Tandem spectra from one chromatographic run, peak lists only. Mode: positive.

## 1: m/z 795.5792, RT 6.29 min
strong (>30%): 784.5848 795.5754
medium (5-30%): 184.0741 747.4921 785.5875 623.4999

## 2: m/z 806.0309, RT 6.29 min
strong (>30%): 785.5863 784.5817 786.5839 184.0739 747.4949
medium (5-30%): 623.5010 601.5204
weak (<5%): 185.0776

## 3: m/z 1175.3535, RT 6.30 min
strong (>30%): 784.5825 785.5855 1175.3484
medium (5-30%): 806.5751 807.5725 758.5735 746.5628 808.5763 747.5799 782.5668 780.5575 184.0739 786.5888 781.5557

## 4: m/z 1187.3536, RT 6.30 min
strong (>30%): 806.5665 784.5831 1187.3590
medium (5-30%): 807.5731 785.5850 808.5849 184.0719 809.5780 747.4996

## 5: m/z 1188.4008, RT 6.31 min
strong (>30%): 784.5840 808.5764 806.5580 807.5684 785.5868
medium (5-30%): 786.5884 184.0737 809.5886

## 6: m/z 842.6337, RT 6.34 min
strong (>30%): 784.5835 842.6324
medium (5-30%): 184.0737

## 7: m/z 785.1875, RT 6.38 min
strong (>30%): 184.0726
medium (5-30%): 185.0754 125.0000
weak (<5%): 783.0770

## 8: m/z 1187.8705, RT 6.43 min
strong (>30%): 1187.8635 766.5678 767.5757 808.5821
medium (5-30%): 784.5659 806.5796 809.5954 810.6125 772.5878 731.6190 184.0700 784.5934 754.5908 773.5818

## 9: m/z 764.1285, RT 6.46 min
strong (>30%): 579.5342
medium (5-30%): 705.4807

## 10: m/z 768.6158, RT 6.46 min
strong (>30%): 579.5327
medium (5-30%): 184.0728 751.5471 185.0760

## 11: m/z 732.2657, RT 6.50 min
strong (>30%): 184.0736
medium (5-30%): 185.0767 714.5979

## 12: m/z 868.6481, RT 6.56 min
strong (>30%): 810.6003 868.6458
medium (5-30%): 184.0727

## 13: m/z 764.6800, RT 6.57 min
strong (>30%): 579.5328 184.0733 186.0776 185.0764
medium (5-30%): 187.0812 762.1555

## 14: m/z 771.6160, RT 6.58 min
strong (>30%): 760.5814 184.0733
medium (5-30%): 761.5793 723.4855 599.5002 185.0763

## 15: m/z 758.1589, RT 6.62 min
strong (>30%): 184.0736
medium (5-30%): 185.0762

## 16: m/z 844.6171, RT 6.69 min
strong (>30%): 786.5992
medium (5-30%): 184.0730

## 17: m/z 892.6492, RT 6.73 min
strong (>30%): 834.5980 892.6462
medium (5-30%): 810.5859 506.3660 184.0720 810.5565 568.5647 550.5495 794.6390

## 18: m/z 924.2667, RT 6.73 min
strong (>30%): 924.2686
medium (5-30%): 355.0694 371.1019 429.0866 445.1202 889.2328 341.0172
weak (<5%): 281.0512 503.1086 519.1370 223.0636 267.0003 297.0834 651.1440

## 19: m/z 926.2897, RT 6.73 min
strong (>30%): 891.2316 371.1006 355.0714 429.0907 357.0671 445.1226 356.0700 431.0880 373.1017 447.1230 372.1004 446.1256 430.0934 341.0167

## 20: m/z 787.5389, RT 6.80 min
strong (>30%): 184.0731 185.0752
medium (5-30%): 785.0902 125.0007 184.9622
weak (<5%): 525.3746 184.8575 86.0985

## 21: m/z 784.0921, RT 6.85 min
strong (>30%): 184.0735
medium (5-30%): 185.0773

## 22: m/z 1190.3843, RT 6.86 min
strong (>30%): 1190.3745 808.5791 786.5989
medium (5-30%): 809.5892 787.6026 774.5901 184.0730 749.5001
weak (<5%): 812.6134

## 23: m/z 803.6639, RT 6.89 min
strong (>30%): 803.6529 745.5905
medium (5-30%): 184.0726 413.2659 744.5892

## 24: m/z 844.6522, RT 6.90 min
strong (>30%): 786.5993
medium (5-30%): 184.0730

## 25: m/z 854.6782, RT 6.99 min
strong (>30%): 796.6163
medium (5-30%): 184.0723

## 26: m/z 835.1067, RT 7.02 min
strong (>30%): 776.5223 652.5339 651.5298 775.5222
medium (5-30%): 371.1008 184.0733 372.1016 355.0702 356.0700 446.1193 445.1204 630.5506 812.6100 629.5480

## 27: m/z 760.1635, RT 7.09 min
strong (>30%): 184.0730
medium (5-30%): 185.0761

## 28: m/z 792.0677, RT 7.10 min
strong (>30%): 733.5062 184.0737 185.0762
medium (5-30%): 785.5827 186.0770 651.5248 786.6004 764.6052 762.5843 732.6016 722.5307 607.5562 781.5918 762.6130

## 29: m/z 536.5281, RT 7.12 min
strong (>30%): 536.5326 265.2728
medium (5-30%): 264.2676 266.2756 518.5172 283.2831
weak (<5%): 284.2850 253.2724 282.2798 506.5200 254.2749 252.2653

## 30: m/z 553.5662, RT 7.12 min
strong (>30%): 535.5269 265.2725 264.2690
medium (5-30%): 517.5179 283.2828 282.2798 253.2724 252.2691 505.5157

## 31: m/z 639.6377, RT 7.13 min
strong (>30%): 639.6381 88.1135
medium (5-30%): 534.5251 552.5395
weak (<5%): 264.2677 622.3137

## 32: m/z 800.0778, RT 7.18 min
strong (>30%): 788.6132 789.6143 184.0735
medium (5-30%): 751.5228 752.5271 627.5336 628.5394
weak (<5%): 185.0766 790.6230

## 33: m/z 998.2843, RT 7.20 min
strong (>30%): 998.2850
medium (5-30%): 371.1014 355.0705 429.0888 445.1201 963.2507 503.1071 281.0515 341.0183
weak (<5%): 519.1364 266.9992 297.0832 223.0631 415.0364

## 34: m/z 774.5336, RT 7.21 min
strong (>30%): 774.5395
medium (5-30%): 184.0729 731.4928 633.5222
weak (<5%): 185.0760 651.5406 611.5585

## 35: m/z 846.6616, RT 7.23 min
strong (>30%): 788.6168
medium (5-30%): 184.0734

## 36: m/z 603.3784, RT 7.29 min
strong (>30%): 88.1123 89.1165
medium (5-30%): 279.1203 370.3719 585.5520 550.6374 491.1929 370.3542

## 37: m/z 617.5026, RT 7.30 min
strong (>30%): 599.5035
medium (5-30%): 339.2892 335.2569 543.4756 558.1508 525.4578 261.2240 337.2728 505.4229 600.4700 600.4522 491.4056 102.1277
weak (<5%): 413.3774

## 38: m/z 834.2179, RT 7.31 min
strong (>30%): 834.2183 371.1020
medium (5-30%): 355.0701 775.5815 445.1197 651.5850 429.0898 281.0508 774.5765 341.0186 650.5862
weak (<5%): 184.0737 223.0643 266.9995

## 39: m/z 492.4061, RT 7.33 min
strong (>30%): 102.1291 492.4001
medium (5-30%): 475.3006 363.1707
weak (<5%): 419.2333

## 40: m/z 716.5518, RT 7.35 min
strong (>30%): 716.5587
medium (5-30%): 339.2904 378.2774 575.5394
weak (<5%): 325.2720 698.5625 293.2838 601.5330 699.4414 617.1717

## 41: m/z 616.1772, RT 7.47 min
strong (>30%): 616.1760
medium (5-30%): 557.1616
weak (<5%): 498.1430 599.4665 543.3919

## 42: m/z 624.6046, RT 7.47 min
strong (>30%): 624.5983
medium (5-30%): 589.5107 59.0641 327.2541 607.3848 339.2772
weak (<5%): 589.5773 588.5547 606.5804 607.5796 437.3658 589.5533 88.1139 491.4082

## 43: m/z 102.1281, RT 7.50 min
strong (>30%): 102.1296 60.0481 60.0843
weak (<5%): 58.0692 74.0995

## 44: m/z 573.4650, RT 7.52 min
strong (>30%): 573.4694
medium (5-30%): 538.4917 59.0633 300.2600
weak (<5%): 299.2659 556.5184 328.2776 313.2608 314.2636 313.2847

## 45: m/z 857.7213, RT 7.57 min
strong (>30%): 799.6655
medium (5-30%): 184.0742

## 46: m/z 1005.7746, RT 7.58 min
strong (>30%): 1005.7664 615.4920
medium (5-30%): 413.2639 970.7040 954.6261 810.6501 988.7371 809.6900 646.6047
weak (<5%): 809.6519 604.6177

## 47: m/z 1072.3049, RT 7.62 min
strong (>30%): 1072.3038
medium (5-30%): 371.1019 355.0703 1037.2689 445.1199 429.0888 503.1068 281.0518 341.0185
weak (<5%): 519.1390 577.1236 266.9986 297.0833 221.0842

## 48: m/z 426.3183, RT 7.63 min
strong (>30%): 426.3181
medium (5-30%): 264.2696 162.9445 417.3121 222.0177
weak (<5%): 184.0749 417.8122 118.9232 307.1992 240.0285 409.2609 86.0950 301.1898 166.0620

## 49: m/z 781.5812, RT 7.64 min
strong (>30%): 781.5873
medium (5-30%): 389.3056 390.3069 640.5759 392.2923
weak (<5%): 393.2895 513.3134 307.2943 512.3391 722.4972 184.0745 763.5961 393.3086 295.3230

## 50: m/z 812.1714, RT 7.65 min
strong (>30%): 810.6494 809.6521 787.6666 788.6713 184.0735 750.5740
medium (5-30%): 751.5837 776.5846 777.5953 626.5804 752.5905 627.5874 653.5991 652.5972

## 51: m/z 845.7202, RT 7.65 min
strong (>30%): 787.6661
medium (5-30%): 845.7187 184.0728

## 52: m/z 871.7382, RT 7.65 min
strong (>30%): 813.6822
medium (5-30%): 871.7363 184.0729

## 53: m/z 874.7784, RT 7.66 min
strong (>30%): 787.6663 816.6498 184.0726
medium (5-30%): 441.2835 815.5761

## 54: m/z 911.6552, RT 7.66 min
strong (>30%): 911.6506 824.6483
medium (5-30%): 853.6802 184.0744

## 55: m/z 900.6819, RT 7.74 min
strong (>30%): 900.6808 813.6830
medium (5-30%): 184.0728 842.6633

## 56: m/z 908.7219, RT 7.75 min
strong (>30%): 850.6656
medium (5-30%): 908.7188 355.0702 371.1016 445.1208 184.0733 341.0161 429.0895
weak (<5%): 281.0516

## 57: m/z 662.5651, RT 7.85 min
strong (>30%): 662.5710 627.5330 339.2901 645.5444
medium (5-30%): 363.2885 337.2726 644.5987 313.2750 365.3031 289.2531
weak (<5%): 271.2425 389.3069

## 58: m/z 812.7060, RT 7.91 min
strong (>30%): 801.6843
medium (5-30%): 184.0737 794.6789 764.5933 640.6013 632.6275 802.6896

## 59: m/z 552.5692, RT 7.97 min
strong (>30%): 552.5708 534.5464
medium (5-30%): 268.3004 535.5496 264.2664 369.3485 284.2928
weak (<5%): 286.3082 282.2888

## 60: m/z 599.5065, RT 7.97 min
strong (>30%): 599.5033
medium (5-30%): 59.0632 582.5580
weak (<5%): 314.2701

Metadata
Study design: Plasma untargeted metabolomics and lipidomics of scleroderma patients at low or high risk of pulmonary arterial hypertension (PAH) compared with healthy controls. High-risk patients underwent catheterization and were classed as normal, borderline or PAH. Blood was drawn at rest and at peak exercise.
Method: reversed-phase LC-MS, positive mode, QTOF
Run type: pooled QC
Study: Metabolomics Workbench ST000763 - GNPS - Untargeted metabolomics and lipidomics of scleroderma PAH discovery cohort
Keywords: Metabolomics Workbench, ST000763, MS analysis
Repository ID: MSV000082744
